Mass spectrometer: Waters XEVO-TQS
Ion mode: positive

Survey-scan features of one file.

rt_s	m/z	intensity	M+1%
405	84.434	3.4e7	-
405	215.328	2.8e7	-
405	85.267	2.5e7	-
405	139.125	2.5e7	-
405	139.061	2.4e7	-
405	81.552	2.4e7	-
405	344.736	2.4e7	-
405	344.928	2.2e7	-
405	344.864	2.2e7	-
405	138.676	2.2e7	-
405	344.607	2.1e7	-
405	344.671	2.1e7	-
405	345.056	2.1e7	-
405	81.296	2.0e7	-
405	138.548	1.8e7	-
405	81.232	1.8e7	-
405	139.253	1.7e7	-
405	344.415	1.7e7	-
405	81.104	1.7e7	-
405	345.184	1.6e7	-
405	256.438	1.6e7	-
405	138.484	1.5e7	-
405	167.493	1.5e7	-
405	99.868	1.5e7	-
405	344.351	1.5e7	-
405	101.789	1.4e7	-
405	100.252	1.4e7	-
405	57.024	1.3e7	-
405	100.316	1.1e7	-
407	255.605	7.5e7	-
407	98.011	5.2e7	-
407	98.203	4.9e7	-
407	97.819	4.8e7	-
407	84.690	4.5e7	-
407	97.499	3.6e7	-
407	98.267	3.5e7	-
407	167.429	2.8e7	-
407	138.997	2.6e7	-
407	138.933	2.3e7	-
407	98.331	2.2e7	-
407	138.869	2.2e7	-
407	139.189	2.1e7	-
407	255.349	2.0e7	-
407	99.996	1.6e7	-
407	139.317	1.6e7	-
407	99.612	1.1e7	-
409	255.669	7.7e7	-
409	125.420	7.2e7	-
409	126.381	5.5e7	-
409	126.445	1.7e7	-
409	100.060	1.5e7	-
409	363.496	1.4e7	-
411	326.936	1.4e7	-
413	350.114	3.3e7	-
413	350.306	3.1e7	-
413	349.922	2.9e7	-
413	350.370	2.9e7	-
413	350.178	2.9e7	-
413	350.242	2.6e7	-
413	251.763	2.5e7	-
413	251.827	2.4e7	-
413	252.083	2.2e7	-
427	146.489	6.6e7	-
427	657.298	3.0e7	-
429	424.129	5.8e7	-
429	424.001	5.7e7	-
429	423.937	5.7e7	-
429	423.873	5.5e7	-
429	424.065	5.4e7	-
429	424.193	5.2e7	-
429	423.809	5.1e7	-
429	144.376	4.7e7	-
429	424.257	4.2e7	-
429	145.400	4.1e7	-
435	363.432	6.4e7	-
435	363.496	5.6e7	-
435	253.428	5.3e7	-
435	658.451	4.8e7	-
435	363.560	4.7e7	-
437	614.469	6.7e7	-
437	614.277	6.2e7	-
437	614.533	5.7e7	-
437	614.341	5.7e7	-
437	614.405	5.7e7	-
437	614.597	5.5e7	-
437	658.323	5.1e7	-
437	658.387	5.0e7	-
437	658.515	5.0e7	-
437	658.259	4.8e7	-
437	658.643	4.6e7	-
437	658.579	4.4e7	-
437	658.707	4.3e7	-
437	658.195	4.1e7	-
437	658.771	3.8e7	-
439	526.503	7.7e7	-
439	526.567	7.7e7	-
439	526.055	7.0e7	-
439	526.631	6.8e7	-
439	525.991	6.2e7	-
439	658.835	2.6e7	-
